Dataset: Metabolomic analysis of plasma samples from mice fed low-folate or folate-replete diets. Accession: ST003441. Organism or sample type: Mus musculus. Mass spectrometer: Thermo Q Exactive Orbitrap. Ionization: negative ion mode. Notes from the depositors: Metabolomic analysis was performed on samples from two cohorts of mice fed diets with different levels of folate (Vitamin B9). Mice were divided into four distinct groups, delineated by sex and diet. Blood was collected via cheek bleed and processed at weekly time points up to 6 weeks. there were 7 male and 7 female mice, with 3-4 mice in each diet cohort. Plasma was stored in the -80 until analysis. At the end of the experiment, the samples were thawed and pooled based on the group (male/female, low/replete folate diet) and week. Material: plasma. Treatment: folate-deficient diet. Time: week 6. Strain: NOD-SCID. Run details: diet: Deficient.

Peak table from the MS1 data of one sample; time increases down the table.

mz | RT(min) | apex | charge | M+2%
139.007 | 0.33 | 4.0e5 | - | -
114.936 | 0.37 | 1.8e5 | - | -
139.007 | 0.69 | 4.4e5 | - | -
121.052 | 0.77 | 4.6e4 | - | -
139.007 | 1.09 | 4.2e5 | 1 | -
196.867 | 1.13 | 7.3e4 | - | -
214.833 | 1.13 | 6.1e4 | - | -
474.844 | 1.17 | 7.7e4 | - | -
125.900 | 1.17 | 5.7e4 | - | -
81.046 | 1.25 | 5.9e4 | - | -
414.877 | 1.25 | 5.2e4 | - | -
125.900 | 1.31 | 6.0e4 | - | -
292.892 | 1.33 | 7.6e4 | - | -
139.007 | 1.39 | 4.3e5 | - | -
212.835 | 1.41 | 5.9e4 | - | -
194.869 | 1.43 | 8.2e4 | - | -
169.834 | 1.45 | 6.0e4 | - | -
205.833 | 1.45 | 5.1e4 | - | -
368.012 | 1.47 | 4.4e5 | 2 | -
369.010 | 1.47 | 1.5e5 | - | -
360.006 | 1.47 | 5.0e4 | - | -
167.837 | 1.47 | 4.6e4 | - | -
298.083 | 1.49 | 3.0e5 | 2 | -
289.078 | 1.49 | 1.4e5 | - | -
907.538 | 1.49 | 5.9e4 | - | -
314.075 | 1.51 | 1.8e5 | 2 | -
315.073 | 1.51 | 1.7e5 | - | -
462.258 | 1.51 | 1.6e5 | 2 | -
461.250 | 1.51 | 1.5e5 | 2 | -
298.102 | 1.51 | 1.5e5 | - | -
298.093 | 1.51 | 1.3e5 | 2 | -
290.077 | 1.51 | 1.2e5 | - | -
96.287 | 1.51 | 8.1e4 | - | -
299.100 | 1.51 | 8.0e4 | - | -
316.072 | 1.51 | 7.3e4 | - | -
559.220 | 1.51 | 4.4e4 | - | -
745.508 | 1.53 | 3.3e5 | - | -
98.398 | 1.53 | 3.0e5 | - | -
667.079 | 1.53 | 2.8e5 | 1 | -
833.524 | 1.53 | 2.8e5 | 1 | -
280.242 | 1.53 | 2.7e5 | 2 | -
297.094 | 1.53 | 2.2e5 | - | -
747.523 | 1.53 | 1.8e5 | - | -
673.072 | 1.53 | 1.7e5 | 1 | 35
901.370 | 1.53 | 1.6e5 | 1 | -
98.510 | 1.53 | 1.5e5 | - | -
280.113 | 1.53 | 1.5e5 | - | -
881.525 | 1.53 | 1.5e5 | 1 | -
909.555 | 1.53 | 1.3e5 | 1 | -
771.524 | 1.53 | 1.2e5 | - | -
531.214 | 1.53 | 1.2e5 | - | -
264.141 | 1.53 | 1.1e5 | - | -
769.508 | 1.53 | 1.0e5 | 1 | -
98.396 | 1.53 | 9.4e4 | - | -
871.542 | 1.53 | 7.8e4 | - | -
588.469 | 1.53 | 7.5e4 | - | -
95.283 | 1.53 | 5.7e4 | - | -
555.173 | 1.53 | 5.5e4 | - | -
626.274 | 1.55 | 4.4e5 | 1 | -
434.310 | 1.55 | 3.7e5 | - | -
264.210 | 1.55 | 3.5e5 | 2 | -
861.557 | 1.55 | 3.3e5 | 1 | 21
473.284 | 1.55 | 2.9e5 | 1 | -
590.448 | 1.55 | 2.9e5 | - | -
277.720 | 1.55 | 2.6e5 | - | -
456.275 | 1.55 | 2.4e5 | 1 | -
773.540 | 1.55 | 2.4e5 | 1 | -
618.481 | 1.55 | 2.2e5 | - | -
531.443 | 1.55 | 2.1e5 | 1 | -
763.518 | 1.55 | 1.9e5 | - | -
265.218 | 1.55 | 1.9e5 | - | -
263.202 | 1.55 | 1.7e5 | - | -
616.466 | 1.55 | 1.6e5 | - | -
506.272 | 1.55 | 1.1e5 | - | -
276.210 | 1.55 | 1.1e5 | - | -
406.279 | 1.55 | 9.2e4 | - | -
911.569 | 1.55 | 8.8e4 | - | -
72.703 | 1.55 | 7.8e4 | - | -
162.983 | 1.55 | 6.9e4 | - | -
132.057 | 1.55 | 6.6e4 | - | -
281.112 | 1.55 | 5.8e4 | - | -
166.052 | 1.55 | 5.2e4 | - | -
105.043 | 1.55 | 4.8e4 | - | -
328.287 | 1.57 | 3.5e5 | 1 | -
533.459 | 1.57 | 3.4e5 | 1 | -
561.492 | 1.57 | 3.4e5 | 1 | -
266.226 | 1.57 | 2.6e5 | 2 | -
573.454 | 1.57 | 2.4e5 | - | -
574.455 | 1.57 | 2.3e5 | - | -
604.464 | 1.57 | 2.1e5 | - | -
529.217 | 1.57 | 1.9e5 | - | -
695.470 | 1.57 | 1.8e5 | - | -
96.288 | 1.57 | 1.6e5 | - | -
653.304 | 1.57 | 1.5e5 | - | -
284.296 | 1.57 | 1.4e5 | - | -
326.271 | 1.57 | 1.2e5 | - | -
697.296 | 1.57 | 1.2e5 | - | -
535.474 | 1.57 | 1.1e5 | - | -
668.285 | 1.57 | 1.1e5 | - | -
516.289 | 1.57 | 1.0e5 | - | -
627.503 | 1.57 | 9.8e4 | - | -
296.260 | 1.57 | 8.9e4 | - | -
571.439 | 1.57 | 8.2e4 | - | -
608.401 | 1.57 | 7.6e4 | - | -
300.255 | 1.57 | 7.3e4 | - | -
582.385 | 1.57 | 6.8e4 | - | -
865.550 | 1.57 | 5.9e4 | - | -
250.195 | 1.59 | 4.1e5 | 2 | -
421.228 | 1.59 | 3.7e5 | 1 | -
575.471 | 1.59 | 3.4e5 | 1 | -
475.381 | 1.59 | 3.2e5 | - | -
503.412 | 1.59 | 2.9e5 | - | -
721.483 | 1.59 | 1.7e5 | - | -
714.512 | 1.59 | 1.6e5 | - | -
890.562 | 1.59 | 1.6e5 | - | -
288.741 | 1.59 | 1.3e5 | - | -
498.931 | 1.59 | 1.3e5 | - | -
790.544 | 1.59 | 1.2e5 | 1 | -
289.247 | 1.59 | 1.2e5 | - | -
298.276 | 1.59 | 1.1e5 | - | -
93.732 | 1.59 | 1.1e5 | - | -
929.365 | 1.59 | 8.4e4 | - | -
836.549 | 1.59 | 8.0e4 | - | -
96.399 | 1.59 | 7.4e4 | - | -
840.547 | 1.61 | 3.8e5 | 1 | -
529.427 | 1.61 | 3.2e5 | 1 | -
286.223 | 1.61 | 2.4e5 | - | -
746.516 | 1.61 | 2.4e5 | - | -
125.900 | 1.61 | 2.1e5 | - | -
740.527 | 1.61 | 1.8e5 | 1 | -
451.380 | 1.61 | 1.5e5 | - | -
505.428 | 1.61 | 1.5e5 | - | -
784.590 | 1.61 | 1.2e5 | - | -
307.195 | 1.61 | 1.1e5 | - | -
553.427 | 1.61 | 1.1e5 | - | -
294.221 | 1.61 | 7.3e4 | - | -
365.344 | 1.61 | 7.2e4 | - | -
223.799 | 1.61 | 6.4e4 | - | -
671.468 | 1.63 | 4.0e5 | 1 | -
577.486 | 1.63 | 3.4e5 | 1 | -
738.512 | 1.63 | 3.0e5 | 1 | -
792.545 | 1.63 | 2.4e5 | 1 | -
93.621 | 1.63 | 2.3e5 | - | -
134.865 | 1.63 | 2.1e5 | - | -
742.543 | 1.63 | 2.1e5 | - | -
750.551 | 1.63 | 1.7e5 | - | -
527.412 | 1.63 | 1.6e5 | - | -
722.519 | 1.63 | 1.6e5 | - | -
723.497 | 1.63 | 1.6e5 | - | -
748.533 | 1.63 | 1.5e5 | - | -
310.284 | 1.63 | 1.4e5 | - | -
336.328 | 1.63 | 1.3e5 | - | -
272.208 | 1.63 | 1.3e5 | - | -
549.454 | 1.63 | 1.3e5 | - | -
93.845 | 1.63 | 1.1e5 | - | -
730.483 | 1.63 | 1.1e5 | - | -
835.535 | 1.63 | 1.1e5 | - | -
864.545 | 1.63 | 8.7e4 | - | -
545.422 | 1.63 | 8.7e4 | - | -
697.485 | 1.65 | 4.5e5 | - | -
816.545 | 1.65 | 4.3e5 | 1 | -
287.231 | 1.65 | 3.6e5 | 2 | -
766.545 | 1.65 | 3.2e5 | 1 | -
756.560 | 1.65 | 3.0e5 | 1 | -
288.239 | 1.65 | 2.9e5 | - | -
309.175 | 1.65 | 2.8e5 | - | -
91.066 | 1.65 | 2.5e5 | - | -
764.528 | 1.65 | 2.3e5 | 1 | -
311.296 | 1.65 | 1.8e5 | - | -
504.415 | 1.65 | 1.8e5 | - | -
238.194 | 1.65 | 1.7e5 | - | -
329.192 | 1.65 | 1.6e5 | - | -
90.952 | 1.65 | 1.5e5 | - | -
593.481 | 1.65 | 1.2e5 | - | -
296.237 | 1.65 | 1.2e5 | - | -
397.228 | 1.65 | 1.0e5 | - | -
589.449 | 1.65 | 7.8e4 | - | -
91.064 | 1.65 | 7.4e4 | - | -
499.380 | 1.67 | 3.9e5 | 1 | -
763.567 | 1.67 | 3.9e5 | - | -
331.265 | 1.67 | 3.6e5 | - | -
477.396 | 1.67 | 2.8e5 | - | -
471.349 | 1.67 | 2.8e5 | 1 | -
353.201 | 1.67 | 2.2e5 | - | -
286.725 | 1.67 | 1.9e5 | - | -
780.559 | 1.67 | 1.9e5 | 1 | -
279.253 | 1.67 | 1.9e5 | - | -
571.168 | 1.67 | 1.8e5 | - | -
258.192 | 1.67 | 1.8e5 | - | -
832.575 | 1.67 | 1.8e5 | - | -
288.123 | 1.67 | 1.8e5 | - | -
499.311 | 1.67 | 1.8e5 | - | -
295.265 | 1.67 | 1.6e5 | - | -
478.400 | 1.67 | 1.5e5 | - | -
493.391 | 1.67 | 1.5e5 | - | -
355.265 | 1.67 | 1.5e5 | - | -
722.490 | 1.67 | 1.4e5 | - | -
251.704 | 1.67 | 1.3e5 | - | -
761.551 | 1.67 | 1.2e5 | - | -
329.271 | 1.67 | 1.2e5 | - | -
